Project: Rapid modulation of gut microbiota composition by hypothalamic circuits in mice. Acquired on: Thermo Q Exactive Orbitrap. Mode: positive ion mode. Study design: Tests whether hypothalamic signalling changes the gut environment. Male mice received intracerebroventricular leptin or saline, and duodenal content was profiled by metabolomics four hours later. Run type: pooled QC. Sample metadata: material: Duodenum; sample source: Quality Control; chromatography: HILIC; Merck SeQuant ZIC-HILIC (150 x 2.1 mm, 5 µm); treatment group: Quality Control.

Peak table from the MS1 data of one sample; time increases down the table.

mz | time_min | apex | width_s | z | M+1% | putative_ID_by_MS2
81.045 | 0.65 | 1.5e7 | 36 | - | - |
130.086 | 0.65 | 2.4e6 | 20 | - | - | C6H12NO2+
144.982 | 0.70 | 3.2e6 | 20 | - | - |
228.196 | 0.92 | 3.2e6 | 13 | 1 | 14 | C13H26NO2+
244.191 | 0.92 | 2.7e6 | 13 | - | - | C13H26NO3+
226.180 | 0.92 | 2.5e6 | 17 | - | - | C13H24NO2+
520.508 | 0.92 | 2.1e6 | 10 | - | - | C34H66NO2+
180.138 | 0.97 | 2.2e6 | 17 | - | - | C11H18NO+
83.060 | 1.03 | 1.0e8 | 17 | - | - |
74.060 | 1.03 | 6.8e6 | 10 | - | - |
518.334 | 1.09 | 2.5e6 | 10 | 1 | 12 |
152.107 | 1.14 | 4.8e6 | 10 | - | - | C9H14NO+
130.086 | 1.20 | 2.4e6 | 23 | 1 | 6 | C6H12NO2+
593.333 | 1.25 | 3.3e6 | 13 | 1 | 37 |
275.142 | 1.31 | 1.4e7 | 10 | 1 | 12 |
595.349 | 1.31 | 1.3e7 | 10 | 1 | 34 |
374.210 | 1.31 | 2.4e6 | 10 | - | - |
261.126 | 1.36 | 3.3e6 | 10 | 1 | 11 | C11H21N2O3S+
81.045 | 1.42 | 1.4e7 | 36 | - | - |
216.123 | 1.42 | 4.7e6 | 13 | - | - | C10H18NO4+
195.123 | 1.42 | 4.3e6 | 13 | - | - |
259.111 | 1.47 | 1.1e7 | 10 | - | - | C11H19N2O3S+
233.095 | 1.47 | 1.0e7 | 10 | - | - | C9H17N2O3S+
226.144 | 1.47 | 6.8e6 | 13 | - | - | C12H20NO3+
282.118 | 1.47 | 3.8e6 | 10 | - | - | C10H20NO8+
238.144 | 1.47 | 2.1e6 | 20 | - | - |
256.175 | 1.47 | 2.0e6 | 13 | - | - |
123.055 | 1.53 | 1.2e9 | 13 | 1 | 0 |
219.080 | 1.53 | 1.6e8 | 10 | - | - | C8H15N2O3S+
124.058 | 1.53 | 8.0e7 | 13 | 1 | 3 |
83.060 | 1.53 | 6.9e7 | 36 | 1 | 3 |
531.342 | 1.53 | 2.1e7 | 20 | - | - |
426.321 | 1.53 | 5.7e6 | 10 | 1 | 28 |
342.238 | 1.53 | 2.4e6 | 16 | 1 | 16 |
119.060 | 1.53 | 2.0e6 | 13 | 1 | 10 |
205.064 | 1.58 | 7.3e6 | 10 | - | - | C7H13N2O3S+
296.135 | 1.58 | 2.6e6 | 16 | - | - | N6,N6-Dimethyladenosine, C12H17N5O4 [M+H]+
263.106 | 1.63 | 3.5e6 | 13 | - | - | C10H19N2O4S+
385.244 | 1.63 | 1.9e6 | 13 | 1 | 19 |
220.118 | 1.69 | 1.6e7 | 10 | 1 | 10 | pantothenic acid, C9H17NO5 [M+H]+
83.060 | 1.74 | 6.4e7 | 40 | - | - |
716.567 | 1.74 | 2.5e6 | 13 | - | - | C40H77NO9 [M+H]+
153.066 | 1.80 | 2.2e7 | 10 | 1 | 8 | C7H9N2O2+
486.238 | 1.80 | 4.5e6 | 13 | 1 | 22 |
177.066 | 1.85 | 2.7e6 | 13 | 1 | 9 |
203.103 | 1.91 | 1.1e7 | 10 | 1 | 14 |
95.060 | 1.91 | 6.4e6 | 20 | - | - |
330.202 | 1.91 | 2.7e6 | 13 | 1 | 14 |
373.208 | 1.91 | 2.4e6 | 10 | 1 | 17 | C16H29N4O6+
90.055 | 1.91 | 1.9e6 | 13 | - | - |
300.191 | 1.96 | 2.1e6 | 13 | 1 | 12 |
183.076 | 2.02 | 3.6e6 | 13 | 1 | 8 | C8H11N2O3+
429.270 | 2.02 | 2.8e6 | 13 | 1 | 22 |
249.090 | 2.07 | 2.1e6 | 13 | - | - | C9H17N2O4S+
534.259 | 2.13 | 3.5e6 | 13 | 1 | 24 | C22H40N5O8S+
444.245 | 2.13 | 1.9e6 | 13 | 1 | 21 | C19H34N5O7+
474.238 | 2.18 | 2.7e6 | 13 | 1 | 21 |
456.281 | 2.30 | 3.7e6 | 13 | 1 | 23 |
231.134 | 2.35 | 4.2e6 | 13 | 1 | 10 |
345.176 | 2.52 | 1.5e7 | 16 | 1 | 15 |
362.203 | 2.52 | 3.4e6 | 16 | 1 | 13 |
81.045 | 2.57 | 1.4e7 | 40 | - | - |
95.060 | 2.57 | 6.7e6 | 63 | - | - | C5H7N2+
86.060 | 2.57 | 4.0e6 | 46 | 1 | 4 |
170.081 | 2.63 | 3.0e6 | 16 | 1 | 8 | C8H12NO3+
403.218 | 2.63 | 2.8e6 | 10 | 1 | 18 |
224.083 | 2.63 | 2.1e6 | 13 | 1 | 11 | C12H15ClNO+
83.060 | 2.68 | 4.6e7 | 13 | - | - |
515.315 | 2.74 | 6.2e6 | 16 | 1 | 26 |
150.058 | 2.74 | 5.8e6 | 13 | - | - |
483.343 | 2.74 | 4.7e6 | 13 | 1 | 27 |
466.316 | 2.74 | 2.5e6 | 13 | 1 | 27 |
498.288 | 2.74 | 2.1e6 | 30 | 1 | 28 | C26H44NO6S+
217.118 | 2.85 | 4.6e6 | 16 | 1 | 9 |
162.058 | 2.90 | 2.3e8 | 13 | 1 | 6 | C6H12NO2S+
166.065 | 2.90 | 1.9e7 | 10 | 1 | 3 |
81.045 | 2.90 | 1.5e7 | 42 | 1 | 5 | C4H5N2+
330.202 | 2.90 | 2.5e6 | 13 | - | - |
500.248 | 2.95 | 2.8e6 | 13 | 1 | 28 | C24H38NO10+
81.045 | 3.01 | 1.5e7 | 13 | 1 | 5 | C4H5N2+
156.077 | 3.01 | 8.5e6 | 13 | 1 | 6 | C6H10N3O2+
326.378 | 3.01 | 5.3e6 | 13 | 1 | 22 |
83.060 | 3.06 | 9.1e7 | 19 | 1 | 5 |
332.331 | 3.12 | 1.3e8 | 13 | 1 | 25 | C23H42N [M]+
304.300 | 3.17 | 4.3e8 | 10 | 1 | 23 | C21H38N [M]+
531.309 | 3.22 | 1.0e7 | 26 | 1 | 30 | C26H47N2O7S+
61.040 | 3.33 | 3.5e8 | 13 | 1 | 0 |
102.066 | 3.33 | 3.2e7 | 13 | 1 | 4 | C3H8N3O+
62.043 | 3.33 | 5.0e6 | 13 | - | - |
62.037 | 3.33 | 3.1e6 | 13 | - | - |
61.040 | 3.38 | 2.3e8 | 10 | 1 | 0 |
284.331 | 3.38 | 6.8e6 | 13 | 1 | 19 | C19H42N+
238.099 | 3.38 | 6.5e6 | 13 | 1 | 13 | Ketamine, C13H16ClNO [M+H]+
83.060 | 3.44 | 5.4e7 | 13 | 1 | 0 |
325.227 | 3.49 | 5.8e6 | 13 | 1 | 21 | Denatonium, C21H29N2O [M]+
242.284 | 3.49 | 3.3e6 | 13 | 1 | 17 |
423.198 | 3.49 | 2.6e6 | 13 | 1 | 22 |
123.055 | 3.49 | 2.5e6 | 59 | - | - |
139.050 | 3.49 | 2.2e6 | 10 | - | - |
83.060 | 3.55 | 6.9e7 | 17 | 1 | 0 |
342.336 | 3.55 | 4.2e6 | 13 | 1 | 23 |
228.268 | 3.55 | 2.0e6 | 20 | 1 | 16 |
366.336 | 3.55 | 1.9e6 | 17 | 1 | 23 | C23H44NO2+
214.253 | 3.60 | 6.2e6 | 13 | 1 | 13 |
258.279 | 3.60 | 2.5e6 | 13 | - | - |
148.043 | 3.71 | 2.0e7 | 16 | 1 | 6 | C5H10NO2S+
230.248 | 3.71 | 6.4e6 | 13 | 1 | 15 |
144.982 | 3.71 | 3.0e6 | 36 | 1 | 4 |
133.061 | 3.71 | 2.9e6 | 13 | - | - |
414.372 | 3.71 | 1.9e6 | 13 | 1 | 31 |
200.237 | 3.77 | 2.4e6 | 13 | - | - |
130.159 | 3.82 | 5.6e6 | 16 | 1 | 8 |
430.404 | 3.82 | 2.3e6 | 13 | 1 | 31 | C29H52NO+
61.040 | 3.93 | 3.0e6 | 13 | - | - |
238.099 | 3.93 | 2.8e6 | 13 | 1 | 14 | Ketamine, C13H16ClNO [M+H]+
175.126 | 3.93 | 2.1e6 | 13 | - | - | C8H19N2S+
517.331 | 3.99 | 1.9e7 | 43 | 1 | 29 |
500.304 | 3.99 | 6.7e6 | 46 | 1 | 29 |
190.159 | 4.10 | 3.6e6 | 13 | 1 | 13 | C13H20N+
178.134 | 4.26 | 2.5e6 | 10 | 1 | 11 |
531.310 | 4.32 | 1.4e7 | 16 | 1 | 30 | C26H47N2O7S+
84.064 | 4.37 | 2.8e6 | 20 | - | - |
137.045 | 4.43 | 6.7e7 | 13 | - | - |
268.104 | 4.43 | 1.0e7 | 20 | 1 | 11 | Adenosine, C10H13N5O4 [M+H]+
137.046 | 4.53 | 5.5e8 | 13 | 1 | 6 |
83.060 | 4.59 | 8.1e7 | 36 | - | - |
273.084 | 4.59 | 4.1e7 | 16 | 1 | 10 | C10H9N8O2+
81.045 | 4.59 | 1.5e7 | 39 | - | - | C4H5N2+
138.043 | 4.59 | 8.2e6 | 16 | 1 | 5 |
137.040 | 4.59 | 4.1e6 | 16 | - | - |
137.051 | 4.59 | 3.1e6 | 16 | - | - |
344.315 | 4.59 | 3.1e6 | 16 | 1 | 21 |
137.050 | 4.59 | 2.6e6 | 16 | - | - |
136.062 | 4.75 | 7.2e6 | 20 | 1 | 6 | C5H6N5+
95.060 | 4.80 | 7.2e6 | 89 | - | - | C5H7N2+
144.982 | 4.80 | 2.7e6 | 20 | - | - |
130.159 | 4.80 | 1.9e6 | 49 | - | - |
130.086 | 4.80 | 1.9e6 | 62 | - | - | C6H12NO2+
189.087 | 4.86 | 9.9e6 | 16 | 1 | 8 |
148.043 | 4.86 | 9.6e6 | 39 | - | - | C5H10NO2S+
130.050 | 4.86 | 2.2e6 | 16 | 1 | 5 | C5H8NO3+
226.144 | 4.91 | 6.1e6 | 16 | 1 | 13 | C12H20NO3+
180.102 | 4.91 | 1.9e6 | 16 | 1 | 9 | C10H14NO2+
377.145 | 4.97 | 8.5e6 | 16 | 1 | 18 | Riboflavin, C17H20N4O6 [M+H]+
144.982 | 4.97 | 2.6e6 | 23 | - | - |
448.342 | 5.08 | 1.7e7 | 13 | 1 | 29 | CAR 20:4, C27H45NO4 [M+H]+
454.389 | 5.08 | 1.3e7 | 13 | 1 | 29 | C27H52NO4+
456.405 | 5.08 | 2.8e6 | 13 | 1 | 29 |
426.357 | 5.13 | 4.7e7 | 13 | 1 | 28 | C25H48NO4+
428.373 | 5.13 | 2.9e7 | 13 | 1 | 27 |
153.041 | 5.13 | 2.6e7 | 16 | 1 | 5 | C5H5N4O2+
452.373 | 5.13 | 5.7e6 | 13 | 1 | 28 | C27H50NO4+
424.342 | 5.19 | 8.1e7 | 13 | 1 | 27 | C25H46NO4+
81.045 | 5.19 | 1.5e7 | 33 | - | - |
95.060 | 5.19 | 7.1e6 | 49 | - | - | C5H7N2+
194.067 | 5.19 | 3.6e6 | 16 | 1 | 8 |
414.357 | 5.19 | 2.7e6 | 13 | 1 | 26 | CAR 17:0, C24H47NO4 [M+H]+
400.342 | 5.24 | 1.1e8 | 13 | 1 | 25 | C23H46NO4+
83.060 | 5.24 | 9.7e7 | 20 | - | - |
398.326 | 5.24 | 2.1e7 | 13 | 1 | 25 | CAR 16:1, C23H43NO4 [M+H]+
422.326 | 5.24 | 7.3e6 | 13 | 1 | 25 | C25H44NO4+
370.295 | 5.30 | 1.7e7 | 13 | 1 | 22 | CAR 14:1, C21H39NO4 [M+H]+
382.295 | 5.30 | 1.3e7 | 13 | 1 | 22 | C22H40NO4+
396.311 | 5.30 | 1.0e7 | 10 | 1 | 25 | C23H42NO4+
386.326 | 5.30 | 4.2e6 | 13 | 1 | 21 | CAR 15:0, C22H43NO4 [M+H]+
394.295 | 5.30 | 3.5e6 | 13 | 1 | 24 | C23H40NO4+
372.310 | 5.35 | 3.1e7 | 10 | 1 | 23 | CAR 14:0, C21H41NO4 [M+H]+
368.279 | 5.35 | 1.7e7 | 13 | 1 | 23 | CAR 14:2, C21H37NO4 [M+H]+
344.279 | 5.41 | 1.6e7 | 13 | 1 | 21 |
342.263 | 5.41 | 5.5e6 | 13 | 1 | 20 | C19H36NO4+
81.045 | 5.51 | 1.4e7 | 16 | 1 | 5 |
182.154 | 5.57 | 7.9e6 | 13 | 1 | 11 | C11H20NO+
316.248 | 5.57 | 4.4e6 | 13 | 1 | 18 | CAR 10:0, C17H33NO4 [M+H]+
314.232 | 5.57 | 3.8e6 | 13 | 1 | 17 | CAR 10:1, C17H31NO4 [M+H]+
83.060 | 5.62 | 8.4e7 | 20 | - | - |
146.117 | 5.62 | 6.3e7 | 13 | 1 | 7 | C7H16NO2+
150.091 | 5.62 | 4.4e6 | 13 | 1 | 8 |
533.325 | 5.89 | 2.8e7 | 39 | 1 | 30 |
516.299 | 5.89 | 4.4e6 | 33 | 1 | 27 | C26H46NO7S+
113.107 | 5.89 | 3.2e6 | 13 | - | - | C6H13N2+
88.111 | 5.89 | 2.3e6 | 10 | - | - | C5H14N+
89.115 | 5.95 | 3.0e6 | 10 | - | - |
531.310 | 6.06 | 3.6e7 | 13 | 1 | 30 | C26H47N2O7S+
514.283 | 6.06 | 6.2e6 | 13 | 1 | 26 |
83.060 | 6.11 | 9.3e7 | 36 | - | - |
81.045 | 6.17 | 1.4e7 | 36 | 1 | 5 |
300.289 | 6.17 | 7.6e6 | 13 | 1 | 19 |
95.060 | 6.17 | 6.4e6 | 33 | - | - |
144.982 | 6.17 | 2.3e6 | 13 | 1 | 5 |
156.138 | 6.22 | 1.3e7 | 10 | 1 | 10 |
130.086 | 6.28 | 1.2e7 | 10 | 1 | 7 | C6H12NO2+
480.277 | 6.33 | 3.1e6 | 26 | 1 | 25 |
428.300 | 6.38 | 1.9e6 | 13 | 1 | 26 | CAR 16:2;O2, C23H41NO6 [M+H]+
122.096 | 6.44 | 2.1e7 | 13 | - | - | Phenethylamine, C8H11N [M+H]+
84.064 | 6.44 | 6.4e6 | 43 | - | - |
217.154 | 6.44 | 2.4e6 | 13 | 1 | 8 | C10H21N2O3+
260.185 | 6.49 | 9.6e6 | 10 | 1 | 14 |
748.527 | 6.49 | 3.4e6 | 13 | 1 | 46 |
61.040 | 6.49 | 2.3e6 | 65 | - | - |
752.558 | 6.49 | 2.0e6 | 17 | 1 | 49 | C43H79NO7P+
